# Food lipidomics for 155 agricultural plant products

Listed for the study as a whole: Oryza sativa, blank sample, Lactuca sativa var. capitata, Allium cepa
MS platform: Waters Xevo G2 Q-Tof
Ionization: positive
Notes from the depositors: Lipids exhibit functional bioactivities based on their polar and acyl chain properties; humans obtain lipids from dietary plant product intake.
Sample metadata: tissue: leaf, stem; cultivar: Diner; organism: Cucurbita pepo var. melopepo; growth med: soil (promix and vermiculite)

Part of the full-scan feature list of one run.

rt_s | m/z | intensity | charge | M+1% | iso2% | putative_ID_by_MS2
170 | 822.557 | 2.0e3 | - | - | - |
171 | 567.421 | 1.8e3 | 1 | 48 | - |
171 | 441.795 | 2.5e3 | 2 | 42 | - |
171 | 567.431 | 1.6e3 | - | - | - |
173 | 848.582 | 1.9e4 | 1 | 57 | 15 |
173 | 433.797 | 6.8e3 | 2 | 35 | - |
173 | 585.428 | 2.6e3 | - | - | - |
173 | 604.437 | 1.8e3 | - | - | - |
173 | 184.073 | 1.6e3 | - | - | - |
174 | 806.536 | 1.7e4 | 1 | 47 | - |
174 | 420.775 | 1.9e3 | - | - | - |
174 | 412.774 | 1.8e3 | 1 | 17 | - |
175 | 820.555 | 2.3e3 | 1 | 31 | - |
176 | 824.554 | 2.5e4 | 1 | 53 | 16 |
176 | 776.509 | 5.3e3 | 1 | 35 | 10 |
176 | 809.559 | 2.2e3 | - | - | - |
176 | 410.777 | 1.7e3 | 2 | 35 | - |
177 | 611.467 | 5.5e3 | 1 | 41 | 9 |
177 | 829.508 | 5.0e3 | 1 | 44 | 14 |
177 | 773.522 | 4.8e3 | - | - | - |
177 | 789.516 | 2.3e3 | 1 | 65 | - |
177 | 379.261 | 1.6e3 | 1 | 11 | - |
178 | 794.541 | 2.1e3 | - | - | - |
179 | 794.529 | 2.2e3 | 1 | 58 | - |
181 | 601.424 | 6.7e4 | 1 | 35 | - | C40H57O4+
183 | 850.595 | 3.9e3 | 1 | 32 | 19 |
186 | 585.430 | 4.5e4 | 1 | 36 | 7 | C40H57O3+
186 | 584.422 | 2.5e4 | - | - | - |
186 | 149.023 | 1.6e4 | 1 | 8 | - |
186 | 209.080 | 3.2e3 | - | - | - |
187 | 391.284 | 5.6e4 | 1 | 23 | 3 |
187 | 567.420 | 2.1e4 | 1 | 41 | - |
187 | 592.458 | 1.5e4 | - | - | - |
187 | 395.366 | 1.1e4 | 1 | 32 | - |
187 | 167.033 | 9.2e3 | - | - | - |
187 | 575.430 | 9.2e3 | - | - | - |
187 | 279.159 | 7.4e3 | 1 | 13 | - |
187 | 737.498 | 4.5e3 | - | - | - |
187 | 413.377 | 3.5e3 | - | - | - |
187 | 788.545 | 3.2e3 | 1 | 73 | - |
187 | 424.794 | 3.0e3 | - | - | - |
187 | 181.121 | 2.6e3 | - | - | - |
187 | 770.534 | 1.6e3 | - | - | - |
189 | 371.315 | 3.1e3 | - | - | - |
190 | 808.557 | 1.4e4 | 1 | 43 | 15 |
190 | 849.586 | 5.7e3 | - | - | - |
190 | 736.495 | 5.2e3 | - | - | - |
190 | 807.538 | 3.5e3 | - | - | - |
190 | 425.292 | 2.7e3 | - | - | - |
190 | 333.259 | 1.9e3 | 2 | 42 | - |
190 | 403.767 | 1.8e3 | 2 | 46 | - |
192 | 856.526 | 1.5e5 | 1 | 53 | 22 | C45H78NO12S+
192 | 788.529 | 2.6e3 | - | - | - |
192 | 860.534 | 2.1e3 | - | - | - |
193 | 784.550 | 7.3e4 | 1 | 46 | 13 |
193 | 826.598 | 2.2e4 | 1 | 51 | - |
193 | 430.803 | 6.9e3 | 2 | 63 | - |
193 | 409.779 | 6.9e3 | - | - | - |
193 | 401.781 | 5.7e3 | - | - | - |
193 | 422.803 | 5.3e3 | 2 | 54 | - |
193 | 855.507 | 3.7e3 | - | - | - |
194 | 926.587 | 1.5e4 | - | - | - |
194 | 339.271 | 7.4e3 | - | - | - |
194 | 312.328 | 4.6e3 | - | - | - |
194 | 661.542 | 2.7e3 | - | - | - |
194 | 331.272 | 2.0e3 | - | - | - |
194 | 322.266 | 1.8e3 | - | - | - |
194 | 928.590 | 1.6e3 | - | - | - |
196 | 592.457 | 1.7e4 | 1 | 43 | - |
196 | 395.367 | 9.1e3 | - | - | - |
196 | 575.430 | 9.0e3 | 1 | 36 | - |
197 | 832.526 | 4.6e3 | 1 | 39 | - |
198 | 1092.286 | 3.2e3 | - | - | - |
198 | 1092.617 | 2.6e3 | - | - | - |
198 | 1092.118 | 2.2e3 | 3 | 111 | - |
199 | 738.508 | 5.5e3 | 1 | 48 | - |
199 | 772.550 | 2.2e3 | - | - | - |
199 | 810.571 | 1.9e3 | - | - | - |
200 | 338.342 | 3.5e4 | 1 | 23 | - |
200 | 750.508 | 1.2e4 | 1 | 38 | - | PC 34:6, C42H72NO8P [M+H]+
200 | 767.478 | 2.9e3 | 1 | 65 | - |
200 | 840.548 | 1.8e3 | - | - | - |
200 | 794.538 | 1.7e3 | - | - | - |
202 | 858.541 | 3.9e4 | - | - | - |
202 | 594.473 | 3.0e4 | 1 | 42 | - | C35H64NO6+
202 | 397.382 | 1.7e4 | - | - | - |
202 | 577.447 | 1.6e4 | 1 | 37 | - |
202 | 755.522 | 5.8e3 | 1 | 39 | - |
202 | 952.606 | 3.8e3 | - | - | - |
202 | 339.270 | 3.6e3 | - | - | - |
202 | 824.597 | 2.9e3 | - | - | - |
205 | 928.603 | 5.8e3 | - | - | - |
205 | 1089.452 | 3.7e3 | 3 | 115 | - |
205 | 1089.283 | 3.2e3 | 3 | 134 | - |
206 | 551.424 | 5.9e5 | 1 | 42 | 10 |
206 | 568.427 | 8.3e4 | - | - | - |
206 | 569.433 | 7.1e4 | 1 | 37 | - |
206 | 953.567 | 1.9e4 | - | - | - |
206 | 533.414 | 1.2e4 | - | - | - |
206 | 459.361 | 1.0e4 | - | - | - |
206 | 345.258 | 8.9e3 | - | - | - |
206 | 193.158 | 3.7e3 | - | - | - |
206 | 1307.341 | 3.2e3 | - | - | - |
206 | 549.410 | 3.1e3 | - | - | - |
206 | 419.316 | 2.5e3 | - | - | - |
208 | 724.491 | 6.3e4 | - | - | - | C40H71NO8P+
208 | 567.421 | 2.2e4 | - | - | - |
208 | 764.528 | 1.8e4 | 1 | 74 | - |
208 | 595.472 | 1.4e4 | - | - | - |
208 | 707.464 | 1.2e4 | - | - | - |
208 | 586.433 | 6.8e3 | - | - | - |
208 | 752.521 | 5.8e3 | - | - | - |
208 | 726.503 | 5.6e3 | - | - | - |
208 | 627.477 | 4.4e3 | - | - | - |
208 | 322.267 | 3.0e3 | 2 | 29 | - |
208 | 413.800 | 2.6e3 | - | - | - |
211 | 954.618 | 1.4e6 | 1 | 55 | 17 |
211 | 834.540 | 7.3e4 | - | - | - |
211 | 995.643 | 5.9e3 | - | - | - |
211 | 777.529 | 2.2e3 | - | - | - |
211 | 812.585 | 2.0e3 | - | - | - |
213 | 760.513 | 7.7e4 | - | - | - |
213 | 571.472 | 5.5e4 | 1 | 44 | - |
215 | 778.539 | 1.7e6 | 1 | 47 | - | PC 36:6, C44H76NO8P [M+H]+
215 | 779.838 | 4.8e3 | - | - | - |
215 | 1486.010 | 2.9e3 | - | - | - |
217 | 762.528 | 1.1e5 | 1 | 47 | - | PG 34:3, C40H73O10P [M+NH4]+
217 | 573.488 | 9.0e4 | 1 | 42 | - |
217 | 745.502 | 6.3e4 | 1 | 46 | 13 | C40H73O10P [M+H]+
217 | 1523.036 | 2.8e4 | - | - | - |
217 | 738.498 | 2.4e4 | 1 | 21 | - |
217 | 1481.991 | 1.4e4 | - | - | - |
217 | 1526.051 | 4.3e3 | - | - | - |
217 | 589.485 | 2.5e3 | - | - | - |
217 | 741.524 | 2.5e3 | - | - | - |
219 | 726.507 | 3.4e4 | 1 | 47 | - |
219 | 766.544 | 2.5e4 | - | - | - |
219 | 728.522 | 2.4e4 | 1 | 40 | 11 |
219 | 1488.023 | 1.1e4 | - | - | - |
219 | 597.489 | 8.3e3 | 1 | 40 | - |
219 | 710.483 | 3.1e3 | - | - | - |
219 | 772.542 | 2.0e3 | - | - | - |
221 | 957.635 | 7.9e4 | - | - | - |
221 | 754.537 | 7.5e4 | 1 | 48 | - |
221 | 551.424 | 7.0e4 | 1 | 46 | - |
221 | 568.427 | 2.7e4 | 1 | 48 | 14 |
221 | 790.547 | 6.9e3 | - | - | - |
221 | 959.631 | 5.8e3 | - | - | - |
221 | 567.420 | 2.6e3 | - | - | - |
224 | 429.372 | 1.4e4 | - | - | - |
224 | 700.490 | 7.5e3 | 1 | 44 | - |
224 | 758.507 | 5.4e3 | - | - | - |
226 | 792.561 | 2.7e6 | 1 | 50 | 14 |
226 | 613.481 | 3.7e5 | 1 | 42 | 11 | C39H64O5 [M+H]+
226 | 714.550 | 1.1e5 | - | - | - |
226 | 696.540 | 5.6e4 | - | - | - |
226 | 775.535 | 3.5e4 | 1 | 50 | 14 |
226 | 335.258 | 3.3e4 | 1 | 23 | - |
226 | 595.472 | 2.1e4 | 1 | 47 | - |
226 | 1490.078 | 1.8e4 | - | - | - |
226 | 757.526 | 1.4e4 | - | - | - |
226 | 552.497 | 1.0e4 | - | - | - |
226 | 337.274 | 6.8e3 | - | - | - |
226 | 534.488 | 5.2e3 | - | - | - |
226 | 261.224 | 1.6e3 | - | - | - |
228 | 780.552 | 4.6e5 | 1 | 47 | - | C44H78NO8P [M+H]+
228 | 1477.036 | 2.2e4 | 1 | 90 | - |
228 | 1513.038 | 1.9e4 | 1 | 90 | - |
228 | 742.537 | 1.4e4 | 1 | 67 | - |
228 | 1518.049 | 2.8e3 | - | - | - |
228 | 1476.021 | 2.2e3 | - | - | - |
228 | 1527.068 | 1.9e3 | - | - | - |
230 | 932.629 | 5.1e5 | 1 | 53 | 18 |
230 | 702.505 | 6.6e4 | 1 | 41 | - |
230 | 1465.027 | 3.2e4 | 1 | 82 | 14 |
230 | 685.479 | 1.5e4 | 1 | 40 | - |
230 | 730.537 | 1.4e4 | 1 | 34 | - |
230 | 1502.047 | 7.6e3 | - | - | - |
230 | 1459.019 | 7.5e3 | 1 | 100 | - |
232 | 768.559 | 1.6e5 | 1 | 12 | - |
232 | 549.486 | 1.2e5 | 1 | 38 | - |
232 | 738.521 | 1.1e5 | 1 | 45 | - | PG 32:1, C38H73O10P [M+NH4]+
232 | 721.499 | 5.8e4 | 1 | 43 | - |
232 | 806.566 | 1.7e4 | 1 | 45 | - |
232 | 728.522 | 8.5e3 | - | - | - |
232 | 535.464 | 1.7e3 | - | - | - |
234 | 575.502 | 5.0e4 | 1 | 38 | - |
234 | 958.646 | 4.9e4 | - | - | - |
234 | 764.542 | 4.8e4 | 1 | 45 | - |
234 | 747.517 | 3.0e4 | 1 | 46 | - |
234 | 1503.063 | 2.6e4 | - | - | - |
234 | 1441.026 | 1.1e4 | - | - | - |
234 | 960.651 | 7.3e3 | - | - | - |
234 | 184.074 | 1.6e3 | - | - | - |
237 | 756.552 | 2.4e6 | 1 | 46 | 11 | PC 34:3, C42H78NO8P [M+H]+
237 | 551.503 | 8.9e4 | 1 | 40 | - |
237 | 1470.056 | 8.6e4 | - | - | - |
237 | 1514.107 | 4.6e4 | - | - | - |
237 | 723.516 | 4.2e4 | 1 | 37 | - |
237 | 1472.061 | 3.6e4 | - | - | - |
237 | 1479.065 | 2.7e4 | - | - | - |
237 | 1437.018 | 2.1e4 | - | - | - |
237 | 1439.020 | 8.9e3 | - | - | - |
237 | 1462.018 | 6.4e3 | 1 | 131 | 104 |
237 | 1506.076 | 4.0e3 | - | - | - |
237 | 1474.080 | 2.5e3 | - | - | - |
239 | 714.505 | 7.4e5 | - | - | - | PE 34:3, C39H72NO8P [M+H]+
239 | 795.580 | 1.1e5 | 1 | 30 | - |
239 | 1428.008 | 9.1e4 | 1 | 88 | - |
239 | 756.454 | 1.7e4 | - | - | - |
239 | 1492.059 | 1.6e4 | 1 | 54 | 21 |
239 | 1496.068 | 1.3e4 | 1 | 87 | 56 |
239 | 1538.112 | 1.1e4 | 1 | 95 | - |
239 | 744.552 | 7.8e3 | - | - | - |
239 | 1432.009 | 2.7e3 | - | - | - |
239 | 1456.057 | 1.7e3 | - | - | - |
241 | 782.567 | 3.8e5 | 1 | 48 | 14 |
241 | 740.526 | 5.8e4 | - | - | - | PE 36:4, C41H74NO8P [M+H]+
241 | 577.516 | 3.9e4 | 1 | 37 | - |
241 | 704.521 | 2.7e4 | 1 | 43 | - |
241 | 749.531 | 2.0e4 | 1 | 45 | - |
241 | 1443.042 | 1.0e4 | 1 | 93 | 47 |
241 | 687.495 | 6.6e3 | 1 | 55 | - |
241 | 752.536 | 2.7e3 | - | - | - |
241 | 1531.094 | 1.7e3 | - | - | - |
243 | 934.646 | 5.9e4 | - | - | - |
243 | 936.656 | 9.8e3 | - | - | - |
243 | 1417.026 | 3.9e3 | 1 | 87 | 57 |
243 | 840.624 | 1.9e3 | - | - | - |
245 | 732.551 | 3.7e4 | 1 | 43 | 11 |
245 | 820.591 | 3.4e4 | - | - | - | C47H82NO10+
245 | 678.504 | 7.9e3 | 1 | 45 | - |
245 | 690.506 | 6.6e3 | - | - | - |
245 | 322.267 | 5.7e3 | 2 | 33 | - |
245 | 413.797 | 1.8e3 | - | - | - |
247 | 808.585 | 3.5e4 | 1 | 46 | 13 |
247 | 775.537 | 4.0e3 | - | - | - |
247 | 903.556 | 1.8e3 | - | - | - |
249 | 770.575 | 4.0e5 | 1 | 47 | 14 |
249 | 591.497 | 7.4e4 | - | - | - |
249 | 730.538 | 1.4e4 | 1 | 38 | - |
249 | 1469.066 | 1.1e4 | - | - | - |
249 | 1472.074 | 9.9e3 | 1 | 47 | - |
249 | 753.548 | 8.2e3 | - | - | - |
249 | 1511.111 | 7.3e3 | - | - | - |
249 | 335.257 | 6.7e3 | - | - | - |
249 | 1515.124 | 4.0e3 | - | - | - |
249 | 601.519 | 3.8e3 | 1 | 41 | 21 |
249 | 1519.129 | 3.3e3 | 1 | 52 | - |
249 | 759.461 | 3.0e3 | - | - | - |
249 | 817.625 | 2.4e3 | - | - | - |
249 | 1446.047 | 2.1e3 | - | - | - |
249 | 869.641 | 2.1e3 | - | - | - |
252 | 758.567 | 1.0e6 | 1 | 45 | 12 | PC 34:2, C42H80NO8P [M+H]+
252 | 716.520 | 2.8e5 | 1 | 45 | 12 | PE 34:2, C39H74NO8P [M+H]+
252 | 960.661 | 6.1e4 | 1 | 55 | 19 |
252 | 577.517 | 4.7e4 | 1 | 40 | - |
252 | 766.558 | 3.7e4 | 1 | 43 | - |
252 | 749.531 | 2.3e4 | 1 | 48 | 14 |
252 | 1474.086 | 2.0e4 | 1 | 88 | - |
252 | 1465.050 | 9.3e3 | 1 | 90 | - |
252 | 1495.086 | 7.0e3 | 1 | 75 | - |
252 | 680.520 | 4.9e3 | 1 | 38 | - |
252 | 1509.107 | 3.2e3 | 1 | 76 | - |
252 | 1499.085 | 1.8e3 | 1 | 129 | - |
254 | 796.591 | 1.3e5 | 1 | 51 | 15 |
254 | 951.582 | 1.2e4 | 1 | 55 | - |
254 | 618.516 | 7.7e3 | - | - | - |
254 | 1516.082 | 3.8e3 | - | - | - |
254 | 758.448 | 3.8e3 | - | - | - |
254 | 1507.089 | 3.8e3 | - | - | - |
254 | 919.559 | 3.5e3 | 1 | 57 | - |
254 | 905.507 | 2.9e3 | - | - | - |
254 | 1447.082 | 2.6e3 | - | - | - |
256 | 706.534 | 9.3e3 | - | - | - |
256 | 746.572 | 8.8e3 | 1 | 48 | - |
256 | 613.483 | 8.5e3 | - | - | - |
256 | 923.517 | 2.1e3 | - | - | - |
256 | 689.503 | 2.0e3 | - | - | - |
258 | 630.508 | 1.1e5 | - | - | - | DG 36:6, C39H64O5 [M+NH4]+
258 | 579.533 | 5.7e4 | 1 | 38 | - |
258 | 768.572 | 3.8e4 | 1 | 46 | - | PG 34:0, C40H79O10P [M+NH4]+
258 | 562.494 | 4.8e3 | - | - | - |
258 | 925.526 | 3.4e3 | - | - | - |
258 | 551.424 | 2.6e3 | 1 | 41 | - |
260 | 784.582 | 4.4e5 | 1 | 48 | 14 |
260 | 742.536 | 5.5e4 | 1 | 45 | - | PE 36:3, C41H76NO8P [M+H]+
260 | 430.379 | 4.3e4 | - | - | - |
260 | 429.371 | 1.5e4 | - | - | - |
260 | 843.640 | 2.2e3 | - | - | - |
262 | 773.595 | 2.8e4 | 1 | 28 | - |
262 | 313.273 | 3.0e3 | - | - | - |
262 | 735.570 | 1.6e3 | - | - | - |
264 | 810.599 | 2.1e4 | 1 | 56 | - | PC 38:4, C46H84NO8P [M+H]+
264 | 963.676 | 5.6e3 | - | - | - |
267 | 912.530 | 3.9e3 | - | - | - |
267 | 907.703 | 1.7e3 | - | - | - |
269 | 907.520 | 4.8e5 | 1 | 72 | 39 |
269 | 718.537 | 1.3e4 | 1 | 42 | - | PE 34:1, C39H76NO8P [M+H]+
269 | 906.513 | 1.3e4 | - | - | - |
269 | 569.433 | 2.4e3 | 1 | 46 | - |
269 | 568.429 | 2.0e3 | - | - | - |
271 | 760.583 | 1.1e5 | 1 | 48 | 14 | PC 34:1, C42H82NO8P [M+H]+
273 | 632.524 | 5.8e4 | 1 | 45 | - | DG 36:5, C39H66O5 [M+NH4]+
273 | 798.607 | 4.3e4 | 1 | 44 | - |
273 | 412.414 | 2.5e4 | - | - | - |
273 | 395.388 | 1.7e4 | - | - | - |
273 | 619.530 | 7.1e3 | 1 | 41 | 10 |
273 | 803.567 | 3.2e3 | - | - | - |
276 | 744.553 | 1.2e4 | 1 | 45 | 11 |
276 | 824.620 | 4.6e3 | - | - | - |
276 | 988.696 | 3.4e3 | - | - | - |
276 | 906.541 | 2.1e3 | - | - | - |
278 | 786.598 | 1.2e5 | 1 | 49 | 13 | PC 36:2, C44H84NO8P [M+H]+
279 | 774.607 | 1.1e4 | 1 | 56 | - |
279 | 890.515 | 4.7e3 | - | - | - |
282 | 907.521 | 1.1e5 | 1 | 76 | 43 |
282 | 885.543 | 1.8e3 | 1 | 57 | - |
284 | 776.616 | 3.5e3 | - | - | - |
284 | 885.557 | 2.4e3 | - | - | - |
286 | 608.524 | 3.1e5 | 1 | 40 | 10 |
286 | 591.498 | 4.7e4 | 1 | 42 | 6 |
286 | 313.274 | 1.3e4 | - | - | - |
286 | 335.257 | 1.0e4 | 1 | 23 | - |
286 | 770.567 | 9.6e3 | 1 | 40 | - |
286 | 613.481 | 8.0e3 | - | - | - |
288 | 816.655 | 5.6e4 | 1 | 51 | - |
288 | 573.487 | 1.5e4 | 1 | 30 | 8 |
288 | 800.624 | 9.9e3 | 1 | 44 | - |
290 | 634.539 | 2.7e4 | 1 | 41 | 13 |
290 | 812.615 | 1.9e4 | 1 | 54 | 21 | PC 38:3, C46H86NO8P [M+H]+
290 | 617.513 | 3.1e3 | - | - | - |
294 | 891.526 | 5.0e4 | 1 | 68 | 36 |
294 | 890.517 | 9.1e3 | - | - | - |
294 | 451.358 | 5.6e3 | 1 | 44 | - |
294 | 949.582 | 2.5e3 | 1 | 67 | 39 |
294 | 869.562 | 1.8e3 | - | - | - |
295 | 800.657 | 5.1e3 | - | - | - |
295 | 842.592 | 3.3e3 | 1 | 51 | - |
295 | 700.644 | 2.2e3 | - | - | - |
295 | 584.523 | 2.2e3 | - | - | - |
298 | 798.644 | 7.2e3 | 1 | 56 | - |
298 | 780.636 | 1.6e3 | - | - | - |
299 | 788.614 | 1.8e4 | 1 | 43 | - | PC 36:1, C44H86NO8P [M+H]+
299 | 827.635 | 1.6e3 | - | - | - |
300 | 429.371 | 3.4e3 | 1 | 24 | - |
300 | 622.541 | 3.4e3 | - | - | - |
301 | 1016.737 | 2.3e3 | - | - | - |
301 | 668.614 | 1.7e3 | - | - | - |
302 | 663.453 | 3.5e4 | 1 | 45 | 11 | Tris(2,4-di-tert-butylphenyl)phosphate, C42H63O4P [M+H]+
302 | 830.670 | 1.6e4 | 1 | 50 | 16 |
302 | 680.480 | 7.2e3 | 1 | 62 | - |
302 | 721.506 | 6.0e3 | 1 | 64 | - |
302 | 1016.726 | 3.2e3 | 1 | 43 | - |
304 | 610.539 | 8.0e4 | 1 | 40 | 9 | C37H72NO5+
304 | 313.272 | 8.2e3 | 1 | 18 | - |
304 | 909.534 | 5.7e3 | 1 | 64 | 31 |
304 | 337.274 | 4.5e3 | 1 | 27 | - |
304 | 615.494 | 4.0e3 | 1 | 38 | - |
304 | 772.584 | 2.9e3 | - | - | - |
304 | 551.425 | 2.8e3 | - | - | - |
304 | 651.567 | 1.8e3 | - | - | - |
305 | 926.528 | 1.9e3 | 1 | 55 | - |
306 | 925.530 | 2.3e3 | 1 | 43 | - |
306 | 575.503 | 6.9e3 | 1 | 44 | - |
306 | 535.469 | 1.6e3 | - | - | - |
307 | 565.565 | 9.3e3 | 1 | 43 | - |
307 | 636.555 | 6.0e3 | 1 | 44 | 13 |
307 | 571.442 | 2.9e3 | - | - | - |
308 | 885.552 | 5.8e4 | 1 | 62 | 18 |
308 | 553.437 | 7.6e3 | 1 | 35 | - |
308 | 850.649 | 2.9e3 | 1 | 59 | - |
308 | 815.636 | 2.4e3 | - | - | - |
309 | 655.605 | 6.5e3 | 1 | 28 | - |
309 | 1094.753 | 2.8e3 | 1 | 60 | - |
309 | 974.724 | 2.3e3 | - | - | - |
311 | 1548.137 | 4.7e3 | - | - | - |
312 | 894.878 | 2.8e3 | - | - | - |
313 | 893.541 | 8.0e5 | 1 | 71 | 38 |
313 | 1340.805 | 2.9e3 | 1 | 71 | - |
313 | 894.693 | 2.3e3 | - | - | - |
314 | 895.434 | 3.4e3 | - | - | - |
315 | 892.535 | 9.4e4 | - | - | - |
315 | 570.442 | 5.9e3 | 1 | 55 | - |
316 | 844.686 | 8.9e4 | 1 | 58 | 18 | C48H93NO10 [M+H]+
316 | 798.600 | 2.4e4 | 1 | 47 | 14 | PE 40:3, C45H84NO8P [M+H]+
316 | 636.554 | 5.4e3 | 1 | 52 | - |
316 | 907.521 | 4.8e3 | 1 | 74 | 47 |
316 | 937.534 | 4.1e3 | 1 | 80 | 21 |
316 | 891.527 | 3.1e3 | - | - | - |
318 | 682.633 | 1.1e4 | - | - | - |
318 | 586.540 | 3.4e3 | - | - | - |
318 | 786.597 | 2.4e3 | - | - | - |
320 | 852.671 | 4.6e4 | 1 | 59 | 23 |
320 | 552.431 | 3.4e4 | 1 | 47 | 10 |
320 | 758.569 | 3.1e3 | - | - | - |
322 | 953.572 | 5.5e3 | - | - | - |
322 | 756.555 | 5.4e3 | - | - | - |
322 | 613.559 | 5.2e3 | - | - | - |
324 | 551.422 | 2.5e3 | - | - | - |
